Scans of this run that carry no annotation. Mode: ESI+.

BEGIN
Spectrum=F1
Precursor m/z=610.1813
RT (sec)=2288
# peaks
[147.067, 6]
[149.046, 14]
[166.842, 5]
[167.058, 7]
[200.948, 6]
[221.085, 21]
[225.043, 6]
[226.953, 8]
[239.095, 33]
[266.998, 16]
[267.999, 5]
[281.050, 24]
[282.045, 16]
[283.048, 6]
[285.009, 33]
[286.016, 11]
[299.063, 29]
[300.064, 8]
[301.058, 12]
[302.055, 7]
[344.977, 6]
[355.071, 100]
[356.069, 43]
[357.069, 16]
[361.023, 5]
[371.107, 6]
[373.073, 7]
[400.985, 8]
[402.003, 5]
[415.035, 16]
[416.036, 7]
[417.026, 6]
[418.994, 8]
[419.997, 5]
[421.001, 5]
[489.056, 6]
END

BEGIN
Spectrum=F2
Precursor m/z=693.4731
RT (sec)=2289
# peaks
[111.045, 5]
[122.949, 4]
[129.057, 8]
[143.109, 4]
[147.064, 6]
[153.024, 5]
[153.055, 4]
[153.127, 13]
[154.137, 4]
[158.971, 4]
[163.149, 4]
[164.152, 4]
[171.063, 4]
[171.137, 7]
[189.151, 3]
[199.169, 15]
[200.953, 4]
[201.076, 6]
[213.071, 4]
[216.922, 7]
[226.953, 11]
[239.103, 4]
[275.117, 3]
[293.129, 4]
[309.281, 3]
[310.147, 5]
[310.285, 5]
[311.298, 3]
[369.296, 5]
[387.310, 4]
[430.936, 4]
[522.198, 4]
[691.423, 3]
[691.488, 3]
[693.474, 100]
END

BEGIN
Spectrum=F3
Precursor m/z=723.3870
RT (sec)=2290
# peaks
[133.027, 7]
[158.967, 10]
[200.959, 10]
[226.955, 20]
[233.109, 7]
[251.048, 8]
[282.278, 8]
[407.149, 7]
[413.265, 11]
[429.480, 7]
[472.900, 7]
[525.230, 100]
[526.238, 39]
[527.235, 8]
[541.345, 7]
[553.263, 21]
[554.270, 13]
[577.333, 7]
[675.475, 7]
[685.435, 8]
[721.480, 5]
[723.394, 69]
END

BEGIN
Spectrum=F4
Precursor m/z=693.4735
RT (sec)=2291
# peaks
[90.979, 3]
[103.039, 3]
[111.045, 3]
[112.048, 4]
[129.056, 6]
[147.065, 5]
[148.969, 4]
[153.128, 10]
[163.063, 5]
[163.145, 3]
[171.063, 3]
[171.137, 8]
[177.112, 4]
[181.157, 7]
[199.167, 6]
[200.175, 5]
[206.964, 3]
[216.922, 5]
[217.184, 4]
[220.119, 3]
[221.132, 4]
[226.950, 6]
[257.099, 6]
[272.955, 4]
[294.940, 4]
[295.187, 3]
[308.217, 3]
[309.283, 5]
[311.296, 5]
[313.271, 3]
[352.294, 4]
[365.136, 3]
[491.298, 4]
[682.022, 5]
[691.437, 3]
[693.474, 100]
END

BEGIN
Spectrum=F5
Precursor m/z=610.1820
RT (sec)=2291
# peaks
[135.006, 5]
[147.066, 4]
[149.047, 14]
[158.965, 3]
[167.054, 10]
[200.954, 9]
[215.153, 3]
[221.084, 26]
[222.082, 6]
[223.081, 6]
[226.038, 5]
[226.956, 3]
[239.095, 38]
[240.097, 9]
[267.002, 14]
[268.977, 4]
[281.054, 12]
[283.266, 5]
[284.052, 3]
[285.010, 21]
[299.061, 33]
[300.065, 13]
[301.060, 14]
[355.070, 100]
[356.070, 40]
[357.065, 16]
[358.071, 5]
[359.026, 5]
[371.098, 3]
[373.078, 7]
[415.036, 14]
[416.039, 4]
[418.988, 8]
[419.994, 4]
[420.993, 6]
[490.054, 4]
END

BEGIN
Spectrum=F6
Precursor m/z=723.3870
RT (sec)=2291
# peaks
[135.004, 4]
[143.073, 6]
[158.959, 6]
[184.078, 4]
[200.955, 4]
[226.953, 11]
[240.232, 4]
[251.054, 8]
[271.974, 5]
[314.275, 5]
[432.943, 5]
[469.901, 6]
[508.892, 4]
[525.229, 100]
[526.225, 16]
[527.234, 6]
[553.255, 10]
[554.254, 5]
[570.870, 5]
[685.400, 4]
[721.497, 4]
[723.393, 41]
END

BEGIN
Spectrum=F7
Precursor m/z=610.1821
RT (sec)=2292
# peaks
[117.092, 5]
[147.067, 14]
[149.045, 30]
[150.048, 5]
[167.053, 25]
[168.054, 6]
[169.053, 5]
[200.953, 19]
[221.084, 23]
[225.041, 6]
[239.094, 44]
[240.098, 18]
[241.093, 7]
[266.996, 8]
[281.055, 13]
[283.047, 9]
[283.264, 6]
[285.011, 33]
[286.010, 7]
[295.100, 5]
[299.063, 43]
[300.062, 7]
[345.977, 6]
[355.069, 100]
[356.073, 45]
[357.068, 17]
[358.069, 10]
[372.093, 6]
[400.991, 7]
[402.984, 7]
[415.035, 15]
[416.037, 7]
[417.034, 6]
[418.992, 19]
[420.994, 7]
[491.066, 6]
END

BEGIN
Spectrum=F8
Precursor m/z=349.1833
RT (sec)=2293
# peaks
[155.063, 6]
[161.043, 6]
[245.126, 6]
[253.104, 6]
[291.166, 6]
[308.168, 7]
[347.166, 16]
[349.183, 100]
END

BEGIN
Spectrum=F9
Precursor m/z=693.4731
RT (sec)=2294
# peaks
[93.072, 3]
[117.058, 3]
[123.082, 3]
[123.117, 3]
[129.049, 3]
[147.064, 7]
[148.071, 3]
[153.131, 4]
[163.151, 4]
[171.136, 11]
[179.121, 3]
[182.164, 4]
[189.147, 4]
[196.137, 4]
[199.171, 7]
[200.173, 3]
[200.953, 3]
[207.211, 3]
[213.082, 5]
[217.181, 5]
[226.951, 5]
[257.106, 3]
[272.989, 3]
[275.122, 3]
[288.928, 3]
[296.288, 3]
[309.281, 8]
[312.287, 3]
[313.209, 3]
[353.050, 3]
[353.177, 3]
[387.310, 4]
[393.352, 3]
[468.274, 4]
[650.578, 3]
[693.477, 100]
END

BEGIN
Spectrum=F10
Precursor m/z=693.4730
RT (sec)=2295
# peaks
[97.065, 8]
[129.057, 5]
[133.087, 5]
[153.127, 5]
[154.129, 4]
[158.961, 3]
[163.153, 4]
[171.139, 10]
[183.065, 4]
[185.118, 4]
[189.148, 4]
[199.171, 5]
[201.079, 7]
[213.079, 5]
[221.144, 4]
[226.953, 3]
[227.953, 4]
[231.085, 3]
[234.115, 4]
[239.094, 4]
[257.100, 4]
[298.909, 4]
[309.277, 4]
[311.302, 4]
[369.306, 4]
[372.100, 3]
[387.318, 4]
[525.233, 3]
[551.537, 4]
[678.517, 4]
[691.395, 4]
[693.475, 100]
END

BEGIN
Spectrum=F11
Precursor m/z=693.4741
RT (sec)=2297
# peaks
[115.076, 7]
[133.084, 13]
[147.063, 6]
[153.056, 9]
[153.128, 12]
[163.146, 7]
[171.140, 10]
[181.160, 6]
[199.108, 7]
[199.168, 10]
[200.953, 6]
[201.074, 6]
[218.935, 6]
[226.949, 14]
[239.092, 6]
[293.123, 6]
[309.277, 22]
[310.276, 8]
[336.922, 6]
[362.934, 8]
[372.889, 6]
[387.308, 6]
[425.225, 7]
[570.873, 4]
[618.993, 7]
[691.417, 6]
[691.469, 7]
[693.475, 100]
END

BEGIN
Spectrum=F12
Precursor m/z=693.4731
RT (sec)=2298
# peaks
[111.078, 7]
[129.055, 7]
[130.058, 8]
[133.084, 7]
[135.117, 6]
[158.968, 7]
[171.134, 9]
[177.114, 5]
[179.142, 7]
[199.170, 6]
[213.070, 6]
[216.928, 7]
[226.952, 8]
[294.214, 7]
[309.275, 9]
[310.315, 6]
[311.289, 5]
[336.929, 6]
[343.230, 5]
[354.901, 7]
[409.300, 6]
[413.151, 6]
[418.963, 6]
[479.127, 6]
[691.458, 10]
[693.474, 100]
END

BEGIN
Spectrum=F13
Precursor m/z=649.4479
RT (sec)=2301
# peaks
[115.090, 4]
[137.068, 5]
[154.003, 3]
[155.074, 4]
[158.971, 4]
[226.952, 8]
[242.924, 12]
[250.155, 4]
[260.172, 4]
[264.265, 7]
[284.287, 3]
[311.006, 3]
[338.940, 4]
[351.296, 8]
[352.294, 4]
[378.888, 4]
[387.315, 3]
[390.207, 3]
[392.327, 4]
[412.319, 4]
[465.310, 4]
[489.049, 4]
[533.478, 4]
[630.498, 3]
[632.636, 3]
[646.579, 3]
[647.527, 6]
[649.449, 100]
END

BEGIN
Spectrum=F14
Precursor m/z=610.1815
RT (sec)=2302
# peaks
[127.872, 6]
[147.065, 5]
[149.046, 19]
[150.045, 6]
[167.054, 11]
[200.952, 11]
[221.085, 27]
[222.081, 6]
[223.083, 9]
[239.095, 54]
[240.098, 14]
[241.091, 5]
[266.996, 4]
[270.978, 9]
[281.048, 10]
[282.052, 5]
[285.010, 24]
[286.007, 5]
[299.062, 38]
[300.070, 5]
[301.061, 12]
[303.025, 4]
[344.971, 7]
[355.071, 100]
[356.070, 32]
[357.065, 31]
[358.074, 6]
[371.108, 5]
[373.072, 6]
[374.075, 5]
[400.985, 11]
[415.042, 11]
[418.996, 8]
[420.004, 6]
[420.992, 7]
[437.012, 4]
END

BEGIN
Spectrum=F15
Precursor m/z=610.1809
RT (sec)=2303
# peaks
[147.064, 8]
[149.044, 27]
[151.043, 5]
[167.056, 6]
[168.054, 5]
[173.016, 5]
[200.953, 9]
[221.084, 25]
[222.088, 10]
[239.095, 39]
[240.096, 16]
[241.097, 8]
[260.156, 4]
[267.003, 7]
[268.998, 8]
[281.052, 19]
[282.054, 5]
[283.042, 4]
[285.011, 26]
[287.009, 6]
[299.063, 33]
[300.061, 10]
[301.059, 7]
[302.059, 6]
[355.071, 100]
[356.072, 38]
[357.069, 18]
[358.075, 9]
[373.083, 9]
[400.979, 5]
[415.035, 9]
[416.039, 8]
[418.035, 8]
[418.991, 8]
[420.015, 8]
[489.055, 6]
END

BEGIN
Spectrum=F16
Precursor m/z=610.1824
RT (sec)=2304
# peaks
[135.003, 8]
[147.067, 6]
[149.044, 26]
[167.056, 14]
[200.954, 9]
[221.085, 16]
[222.087, 9]
[223.083, 9]
[226.952, 8]
[239.096, 48]
[240.097, 8]
[241.094, 7]
[242.940, 5]
[268.971, 6]
[270.978, 12]
[281.051, 15]
[282.051, 6]
[285.009, 22]
[286.010, 8]
[299.062, 28]
[300.062, 16]
[301.060, 13]
[302.055, 7]
[303.036, 9]
[326.964, 8]
[344.980, 11]
[355.071, 100]
[356.071, 46]
[357.070, 29]
[358.063, 7]
[359.024, 8]
[400.988, 9]
[415.036, 10]
[417.048, 10]
[418.999, 12]
[419.997, 6]
END

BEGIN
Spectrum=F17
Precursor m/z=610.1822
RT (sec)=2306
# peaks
[134.998, 6]
[147.064, 16]
[149.044, 24]
[167.056, 12]
[200.954, 28]
[221.086, 24]
[222.087, 19]
[226.955, 8]
[239.096, 49]
[240.096, 16]
[240.229, 6]
[241.091, 8]
[267.004, 11]
[267.996, 6]
[270.979, 8]
[281.052, 22]
[283.047, 8]
[283.264, 8]
[285.009, 22]
[286.009, 7]
[299.061, 49]
[300.066, 16]
[301.059, 13]
[326.963, 7]
[344.975, 6]
[355.070, 100]
[356.072, 72]
[357.069, 23]
[358.070, 13]
[373.084, 9]
[391.233, 6]
[400.985, 20]
[415.034, 22]
[417.040, 8]
[418.997, 12]
[489.060, 6]
END

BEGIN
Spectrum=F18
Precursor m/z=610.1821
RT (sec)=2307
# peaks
[147.066, 8]
[149.045, 14]
[150.049, 6]
[167.055, 7]
[221.083, 17]
[222.088, 6]
[225.041, 8]
[226.952, 6]
[239.095, 39]
[240.094, 14]
[242.088, 5]
[266.993, 7]
[269.003, 7]
[270.981, 6]
[281.051, 13]
[282.048, 6]
[283.257, 5]
[285.010, 33]
[286.011, 9]
[287.010, 6]
[299.063, 23]
[300.064, 9]
[301.057, 12]
[303.020, 6]
[333.340, 5]
[355.071, 100]
[356.070, 47]
[357.069, 29]
[373.084, 12]
[400.987, 8]
[415.036, 10]
[417.037, 7]
[419.997, 8]
[472.318, 5]
[489.047, 6]
[607.435, 9]
END

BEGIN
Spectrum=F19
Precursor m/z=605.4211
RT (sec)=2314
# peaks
[103.055, 4]
[129.986, 3]
[149.047, 3]
[184.983, 2]
[197.974, 2]
[200.953, 3]
[221.088, 3]
[226.952, 2]
[228.995, 3]
[239.096, 6]
[264.283, 3]
[265.963, 5]
[281.049, 3]
[285.003, 3]
[294.949, 2]
[299.061, 2]
[355.071, 13]
[373.082, 2]
[429.087, 2]
[471.156, 3]
[495.803, 3]
[603.361, 3]
[603.427, 2]
[603.553, 2]
[605.423, 100]
END

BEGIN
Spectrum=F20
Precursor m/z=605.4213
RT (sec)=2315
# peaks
[102.999, 2]
[128.960, 2]
[129.988, 2]
[132.988, 2]
[133.018, 2]
[147.066, 4]
[158.964, 2]
[198.962, 2]
[200.952, 2]
[221.085, 2]
[226.951, 5]
[236.228, 2]
[239.094, 1]
[250.083, 2]
[264.934, 2]
[265.966, 3]
[267.013, 2]
[268.962, 2]
[294.948, 2]
[299.060, 5]
[303.193, 2]
[344.977, 2]
[355.069, 4]
[357.054, 2]
[373.078, 2]
[415.039, 2]
[419.003, 2]
[445.218, 2]
[489.065, 3]
[507.293, 2]
[535.228, 2]
[603.294, 3]
[603.377, 2]
[603.400, 2]
[605.424, 100]
END

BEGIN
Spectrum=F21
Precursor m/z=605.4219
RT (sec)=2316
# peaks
[147.066, 1]
[158.962, 2]
[166.088, 2]
[167.056, 1]
[177.107, 1]
[195.000, 1]
[195.105, 1]
[200.955, 4]
[221.082, 2]
[226.947, 2]
[227.947, 1]
[239.095, 3]
[264.926, 1]
[265.968, 4]
[281.055, 1]
[285.011, 1]
[299.063, 1]
[302.108, 2]
[327.338, 1]
[344.973, 1]
[355.071, 4]
[419.000, 2]
[466.311, 1]
[602.480, 1]
[603.397, 1]
[605.426, 100]
END

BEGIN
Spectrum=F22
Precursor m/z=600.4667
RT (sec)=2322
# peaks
[89.064, 10]
[97.108, 9]
[111.120, 13]
[113.133, 12]
[114.137, 8]
[117.087, 8]
[128.953, 15]
[133.086, 100]
[158.966, 25]
[169.182, 8]
[169.204, 15]
[177.112, 31]
[178.997, 12]
[194.996, 8]
[213.008, 12]
[213.218, 18]
[221.134, 10]
[226.953, 27]
[226.983, 8]
[255.231, 10]
[257.247, 16]
[261.063, 5]
[264.264, 8]
[265.954, 8]
[294.931, 6]
[302.290, 8]
[311.258, 8]
[327.204, 9]
[328.151, 10]
[361.187, 10]
[362.928, 12]
[363.310, 8]
[386.230, 12]
[415.255, 8]
[467.366, 10]
[498.912, 12]
END

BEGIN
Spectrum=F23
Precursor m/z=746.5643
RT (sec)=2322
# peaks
[109.101, 4]
[124.018, 4]
[135.120, 5]
[140.116, 4]
[153.126, 4]
[158.962, 4]
[184.072, 7]
[200.956, 9]
[226.949, 15]
[227.952, 3]
[265.252, 14]
[266.263, 4]
[267.266, 9]
[269.265, 4]
[270.976, 8]
[294.939, 4]
[308.298, 11]
[309.295, 3]
[310.315, 4]
[312.321, 4]
[322.272, 3]
[339.290, 12]
[341.299, 4]
[362.932, 3]
[403.265, 4]
[404.911, 6]
[430.926, 4]
[446.315, 4]
[446.884, 4]
[498.884, 4]
[603.535, 4]
[605.548, 100]
[606.552, 59]
[607.560, 7]
[608.564, 3]
[744.683, 4]
END

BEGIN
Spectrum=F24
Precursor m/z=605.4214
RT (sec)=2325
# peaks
[132.993, 2]
[133.089, 2]
[139.963, 2]
[158.962, 2]
[165.162, 2]
[191.071, 2]
[195.992, 2]
[226.949, 2]
[233.113, 10]
[239.095, 2]
[250.079, 2]
[265.963, 6]
[267.004, 2]
[281.048, 2]
[299.056, 2]
[355.074, 6]
[378.905, 2]
[403.246, 3]
[404.231, 2]
[603.356, 3]
[603.391, 2]
[605.422, 100]
END

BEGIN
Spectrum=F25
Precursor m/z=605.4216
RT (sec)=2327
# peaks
[128.954, 3]
[147.048, 8]
[149.045, 3]
[158.963, 2]
[171.118, 3]
[187.101, 3]
[197.974, 3]
[200.949, 3]
[221.083, 3]
[226.952, 6]
[233.114, 13]
[239.094, 3]
[264.925, 2]
[265.957, 3]
[282.272, 3]
[285.010, 2]
[336.924, 2]
[355.070, 10]
[383.318, 3]
[399.185, 2]
[403.248, 8]
[419.010, 2]
[522.112, 3]
[603.420, 4]
[605.427, 100]
END

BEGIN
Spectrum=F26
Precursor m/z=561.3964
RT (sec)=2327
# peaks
[131.067, 2]
[179.105, 2]
[207.998, 3]
[226.955, 3]
[239.094, 3]
[289.913, 3]
[351.095, 3]
[379.168, 3]
[393.183, 2]
[525.243, 2]
[559.510, 2]
[561.398, 100]
END

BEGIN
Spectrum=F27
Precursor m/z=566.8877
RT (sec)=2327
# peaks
[104.110, 5]
[142.941, 6]
[144.082, 5]
[158.965, 61]
[159.969, 4]
[160.973, 5]
[211.127, 5]
[226.952, 100]
[227.958, 12]
[228.958, 8]
[244.962, 5]
[246.998, 6]
[267.153, 5]
[294.938, 15]
[295.950, 5]
[311.297, 5]
[366.899, 3]
[379.169, 4]
[380.164, 3]
[381.180, 5]
[563.399, 9]
[564.405, 6]
[565.378, 11]
END

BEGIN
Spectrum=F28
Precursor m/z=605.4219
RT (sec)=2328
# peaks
[129.990, 4]
[145.069, 5]
[147.048, 6]
[148.053, 4]
[158.966, 3]
[191.071, 6]
[191.107, 6]
[200.952, 4]
[213.968, 4]
[221.083, 5]
[226.954, 3]
[233.112, 7]
[239.098, 7]
[265.272, 3]
[265.969, 3]
[285.011, 6]
[299.065, 9]
[310.168, 5]
[313.211, 4]
[321.254, 5]
[355.069, 15]
[373.093, 4]
[403.246, 9]
[404.241, 3]
[415.038, 5]
[602.571, 4]
[603.254, 4]
[603.402, 4]
[605.423, 100]
END

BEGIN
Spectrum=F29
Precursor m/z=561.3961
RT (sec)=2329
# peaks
[104.996, 1]
[166.086, 1]
[181.047, 1]
[226.953, 1]
[247.132, 1]
[267.275, 1]
[282.284, 1]
[379.170, 2]
[380.179, 1]
[393.183, 2]
[420.412, 1]
[559.138, 1]
[559.354, 2]
[559.516, 2]
[561.396, 100]
END

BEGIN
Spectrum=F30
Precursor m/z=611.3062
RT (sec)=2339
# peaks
[132.988, 5]
[135.000, 12]
[147.065, 7]
[149.045, 9]
[167.054, 6]
[167.081, 5]
[200.955, 7]
[221.083, 12]
[222.084, 7]
[225.041, 10]
[227.042, 5]
[239.095, 40]
[240.097, 11]
[241.095, 8]
[266.998, 8]
[270.979, 7]
[281.052, 16]
[283.050, 5]
[285.010, 23]
[298.077, 5]
[299.062, 36]
[300.058, 9]
[326.966, 8]
[344.975, 9]
[355.071, 72]
[356.071, 22]
[357.070, 20]
[358.065, 7]
[359.033, 6]
[373.080, 14]
[416.042, 8]
[418.992, 21]
[419.994, 8]
[609.320, 6]
[609.395, 7]
[611.309, 100]
END

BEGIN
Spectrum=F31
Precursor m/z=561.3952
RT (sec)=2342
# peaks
[147.045, 5]
[163.075, 5]
[186.131, 7]
[189.094, 4]
[203.129, 5]
[237.108, 4]
[240.103, 4]
[274.116, 4]
[285.148, 4]
[288.049, 6]
[559.311, 4]
[559.341, 6]
[559.373, 7]
[559.518, 3]
[561.398, 100]
END

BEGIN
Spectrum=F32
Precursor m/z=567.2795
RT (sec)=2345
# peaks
[90.974, 3]
[158.911, 3]
[158.965, 40]
[159.974, 2]
[225.262, 3]
[226.952, 61]
[229.011, 3]
[294.942, 3]
[356.240, 3]
[360.059, 4]
[564.318, 3]
[564.658, 2]
[565.274, 3]
[565.377, 5]
[565.679, 4]
[567.282, 100]
END

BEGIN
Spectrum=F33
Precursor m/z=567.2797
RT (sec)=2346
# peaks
[90.981, 3]
[158.965, 41]
[226.953, 75]
[227.957, 8]
[228.957, 4]
[294.939, 5]
[360.030, 4]
[362.938, 3]
[366.240, 3]
[379.180, 4]
[550.139, 3]
[565.288, 2]
[565.377, 3]
[565.647, 3]
[567.284, 100]
END

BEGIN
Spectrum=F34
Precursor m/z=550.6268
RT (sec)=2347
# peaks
[99.084, 2]
[123.037, 2]
[125.137, 2]
[137.136, 2]
[153.126, 3]
[169.052, 3]
[172.147, 2]
[180.145, 2]
[210.051, 2]
[211.131, 18]
[212.134, 3]
[214.003, 2]
[219.130, 2]
[226.954, 2]
[253.136, 2]
[258.882, 2]
[294.320, 2]
[339.189, 2]
[341.210, 2]
[357.188, 14]
[358.190, 2]
[372.157, 2]
[391.182, 2]
[407.276, 12]
[408.277, 4]
[481.263, 3]
[482.280, 1]
[485.113, 2]
[519.331, 2]
[519.843, 2]
[537.881, 2]
[547.355, 2]
[547.632, 2]
[548.335, 2]
[548.605, 3]
[550.630, 100]
END

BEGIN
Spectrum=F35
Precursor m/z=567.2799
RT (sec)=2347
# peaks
[149.040, 4]
[158.965, 44]
[159.965, 3]
[161.020, 4]
[226.953, 93]
[227.955, 8]
[228.950, 3]
[229.023, 3]
[239.232, 4]
[298.916, 4]
[301.213, 4]
[310.331, 4]
[359.218, 3]
[492.261, 3]
[524.177, 3]
[564.625, 2]
[565.271, 3]
[565.365, 4]
[567.282, 100]
END

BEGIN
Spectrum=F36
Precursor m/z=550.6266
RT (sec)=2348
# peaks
[145.966, 2]
[169.050, 4]
[193.055, 1]
[211.042, 3]
[211.067, 2]
[211.131, 8]
[216.143, 2]
[225.136, 1]
[226.954, 2]
[293.148, 1]
[298.343, 2]
[326.301, 1]
[357.191, 9]
[358.187, 1]
[359.192, 1]
[407.200, 1]
[407.275, 13]
[408.292, 1]
[413.232, 2]
[420.948, 2]
[432.370, 2]
[449.268, 2]
[466.332, 2]
[481.265, 7]
[485.110, 2]
[522.280, 1]
[528.835, 2]
[548.595, 2]
[550.631, 100]
END

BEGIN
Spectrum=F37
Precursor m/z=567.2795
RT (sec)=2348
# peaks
[95.130, 4]
[119.017, 4]
[147.068, 5]
[148.073, 4]
[158.965, 40]
[159.972, 6]
[161.023, 5]
[161.971, 4]
[226.953, 100]
[227.953, 9]
[228.954, 7]
[239.159, 4]
[245.115, 4]
[294.936, 2]
[301.219, 4]
[366.314, 4]
[529.466, 4]
[564.622, 4]
[565.357, 3]
[567.283, 94]
END

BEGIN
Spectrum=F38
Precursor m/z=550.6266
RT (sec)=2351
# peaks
[153.126, 1]
[155.959, 2]
[171.136, 2]
[209.044, 1]
[211.043, 2]
[211.134, 2]
[265.964, 1]
[281.056, 1]
[298.346, 1]
[299.362, 2]
[357.184, 1]
[407.277, 2]
[418.250, 2]
[420.269, 1]
[433.299, 1]
[481.260, 3]
[485.121, 2]
[548.616, 2]
[550.627, 100]
END

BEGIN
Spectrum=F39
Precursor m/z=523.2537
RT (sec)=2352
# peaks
[105.028, 3]
[167.058, 2]
[177.091, 9]
[181.046, 2]
[200.950, 2]
[226.954, 3]
[247.204, 3]
[260.164, 2]
[339.294, 3]
[399.173, 2]
[481.741, 3]
[520.382, 3]
[521.214, 10]
[521.350, 2]
[523.252, 100]
END

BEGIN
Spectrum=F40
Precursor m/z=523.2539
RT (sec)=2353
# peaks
[134.100, 3]
[177.092, 6]
[178.095, 3]
[226.950, 3]
[270.235, 3]
[399.167, 2]
[521.212, 8]
[521.263, 4]
[521.349, 2]
[523.254, 100]
END

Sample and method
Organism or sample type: Pseudomonas aeruginosa
Mass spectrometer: maXis
Preparation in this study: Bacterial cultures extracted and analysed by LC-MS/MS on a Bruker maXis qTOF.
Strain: PAO1 phzF2 transposon mutant
Genotype: phzF2 transposon insertion mutant
Data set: Paeruginosa PAO1 - PhzF2 metabolomics
Accession: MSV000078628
